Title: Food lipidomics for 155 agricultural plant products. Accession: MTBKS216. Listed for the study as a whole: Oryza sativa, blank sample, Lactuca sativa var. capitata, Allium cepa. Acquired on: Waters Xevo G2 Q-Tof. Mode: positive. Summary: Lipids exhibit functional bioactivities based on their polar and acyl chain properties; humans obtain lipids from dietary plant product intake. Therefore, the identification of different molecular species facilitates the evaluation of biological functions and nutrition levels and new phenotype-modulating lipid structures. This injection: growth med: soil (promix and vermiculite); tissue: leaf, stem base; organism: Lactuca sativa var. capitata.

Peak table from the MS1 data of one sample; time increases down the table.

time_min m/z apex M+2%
4.07 732.552 4.2e4 12
4.07 730.538 2.5e4 -
4.07 1495.077 9.9e3 -
4.07 601.522 6.1e3 -
4.07 713.510 4.4e3 -
4.07 840.617 3.0e3 -
4.07 678.508 2.3e3 -
4.07 572.520 1.6e3 -
4.11 808.583 2.6e4 -
4.11 690.506 3.0e3 -
4.14 770.575 8.0e4 12
4.14 960.660 5.6e4 17
4.14 591.499 1.3e4 -
4.14 1540.125 1.1e4 -
4.14 1511.117 4.4e3 48
4.14 1515.115 4.3e3 -
4.14 1446.061 3.9e3 -
4.14 601.516 3.0e3 -
4.18 758.568 1.8e6 11
4.18 1517.135 8.0e4 -
4.18 1474.085 5.9e4 43
4.18 759.461 4.8e3 -
4.18 759.379 3.5e3 -
4.22 716.521 3.7e5 12
4.22 796.592 2.8e5 -
4.22 617.514 3.9e4 -
4.22 1432.040 3.3e4 -
4.22 1538.126 9.3e3 -
4.22 779.564 4.8e3 -
4.22 1435.053 4.2e3 -
4.22 919.555 1.7e3 -
4.25 1542.146 1.6e4 46
4.25 1500.091 1.1e4 -
4.25 746.570 7.8e3 -
4.25 1447.070 6.4e3 -
4.25 1502.113 4.9e3 -
4.25 1458.055 3.8e3 -
4.25 1564.148 3.5e3 -
4.29 784.583 6.1e5 14
4.29 742.536 6.3e4 -
4.29 706.537 2.0e4 -
4.29 577.516 1.1e4 -
4.29 1568.162 9.2e3 -
4.29 746.564 8.9e3 -
4.29 1473.088 6.2e3 -
4.29 1526.109 5.0e3 -
4.29 689.509 3.6e3 -
4.29 1528.116 1.7e3 -
4.32 936.660 3.8e4 -
4.32 630.508 2.9e4 -
4.32 905.507 3.3e3 -
4.32 613.482 2.8e3 -
4.32 923.522 2.2e3 -
4.36 430.378 2.8e4 -
4.36 429.371 1.3e4 -
4.36 769.556 9.0e3 -
4.36 925.525 4.2e3 -
4.36 551.424 3.6e3 -
4.39 772.589 9.9e4 -
4.39 810.599 4.0e4 16
4.39 734.565 9.2e3 -
4.39 313.274 4.6e3 -
4.39 603.529 3.1e3 -
4.39 775.595 2.4e3 -
4.43 962.676 4.8e4 19
4.43 337.273 2.7e3 -
4.43 888.494 2.1e3 -
4.43 621.537 2.0e3 -
4.46 907.519 3.9e5 40
4.46 798.606 9.7e4 16
4.46 619.530 1.1e4 -
4.46 718.535 9.1e3 -
4.46 601.517 2.8e3 -
4.46 569.431 2.8e3 -
4.50 906.511 1.1e4 -
4.50 840.639 2.3e3 -
4.53 760.582 2.4e5 14
4.56 632.523 6.0e4 12
4.56 615.496 6.4e3 -
4.56 896.668 2.2e3 -
4.60 744.551 2.1e4 -
4.60 967.543 1.0e4 46
4.60 963.581 4.2e3 20
4.60 824.621 3.5e3 -
4.62 786.599 2.6e5 14
4.62 844.655 2.0e3 -
4.62 808.589 1.7e3 -
4.66 770.568 1.3e4 -
4.66 889.511 3.9e3 -
4.69 812.616 3.0e4 -
4.69 774.606 1.5e4 -
4.72 568.425 2.9e3 -
4.74 907.522 1.3e5 44
4.74 800.624 1.9e4 12
4.74 569.434 2.7e3 -
4.74 621.545 2.3e3 -
4.78 608.524 6.8e4 -
4.78 591.497 9.9e3 -
4.78 313.273 2.9e3 -
4.81 816.655 5.8e4 -
4.81 842.670 9.3e3 -
4.81 654.601 7.3e3 -
4.81 429.372 5.6e3 7
4.81 596.530 3.0e3 -
4.85 634.540 1.0e5 11
4.85 617.513 1.0e4 -
4.85 573.487 4.1e3 -
4.85 676.581 2.3e3 -
4.85 838.634 2.2e3 -
4.85 639.499 2.0e3 -
4.89 762.603 1.8e3 -
4.91 451.358 7.2e3 -
4.91 599.505 6.6e3 -
4.91 869.560 1.8e3 -
4.91 896.685 1.6e3 -
4.94 891.531 4.3e4 39
4.94 890.526 5.9e3 -
4.94 904.576 1.8e3 -
4.98 788.618 3.6e4 15
5.00 533.456 4.6e3 -
5.02 831.663 2.3e3 -
5.04 663.456 2.8e4 -
5.04 909.542 1.0e4 37
5.04 830.673 6.6e3 -
5.04 908.533 3.7e3 -
5.04 681.487 3.5e3 -
5.04 721.512 3.4e3 -
5.04 551.425 2.6e3 -
5.04 773.611 2.2e3 -
5.04 887.573 1.8e3 -
5.04 611.468 1.8e3 -
5.07 610.542 2.7e5 -
5.07 313.273 2.7e4 -
5.07 612.548 2.6e4 -
5.07 337.273 1.5e4 -
5.07 593.514 1.1e4 -
5.07 772.588 8.4e3 -
5.07 615.496 7.5e3 -
5.07 903.570 4.1e3 -
5.07 798.605 3.1e3 -
5.07 773.578 2.5e3 -
5.12 575.503 3.0e4 9
5.12 409.381 5.9e3 -
5.12 925.533 3.6e3 52
5.12 535.475 2.4e3 -
5.15 885.555 9.2e4 -
5.15 637.559 1.7e4 -
5.15 814.635 1.4e4 17
5.15 554.441 2.6e3 -
5.15 844.605 1.9e3 -
5.18 654.603 2.4e4 -
5.18 1548.151 1.1e4 -
5.21 895.695 1.7e3 -
5.23 893.543 7.0e5 38
5.23 1341.821 1.5e3 -
5.26 892.535 9.8e4 -
5.26 937.514 1.7e3 -
5.28 570.441 8.6e3 6
5.28 937.535 5.1e3 -
5.28 909.528 2.5e3 -
5.30 844.689 3.5e4 15
5.30 907.523 5.7e3 -
5.30 1018.744 5.3e3 -
5.30 798.600 4.8e3 -
5.30 682.635 3.4e3 -
5.30 824.613 2.9e3 -
5.30 1044.767 2.0e3 -
5.34 552.431 3.9e4 10
5.34 885.554 1.6e4 17
5.34 814.632 5.5e3 -
5.34 786.596 3.1e3 -
5.34 760.581 2.9e3 -
5.34 789.622 2.3e3 -
5.37 953.565 2.5e4 39
5.37 852.672 6.2e3 -
5.37 840.650 5.7e3 -
5.37 758.568 5.3e3 -
5.37 952.600 1.7e3 -
5.41 612.556 2.0e4 -
5.41 429.372 7.0e3 -
5.41 844.608 1.6e3 -
5.44 535.428 2.9e4 9
5.44 638.605 2.1e4 -
5.44 668.619 6.1e3 -
5.44 451.452 4.1e3 -
5.44 551.423 2.8e3 -
5.44 696.651 1.8e3 -
5.46 749.621 1.5e4 -
5.46 784.659 8.0e3 -
5.46 545.509 6.9e3 -
5.46 577.519 2.6e3 -
5.46 867.540 2.4e3 -
5.46 815.641 1.9e3 -
5.49 561.486 1.2e4 -
5.49 784.585 2.4e3 -
5.49 951.594 2.2e3 -
5.49 1002.753 1.6e3 -
5.49 756.558 1.5e3 -
5.52 826.632 2.8e4 15
5.52 801.619 2.4e4 -
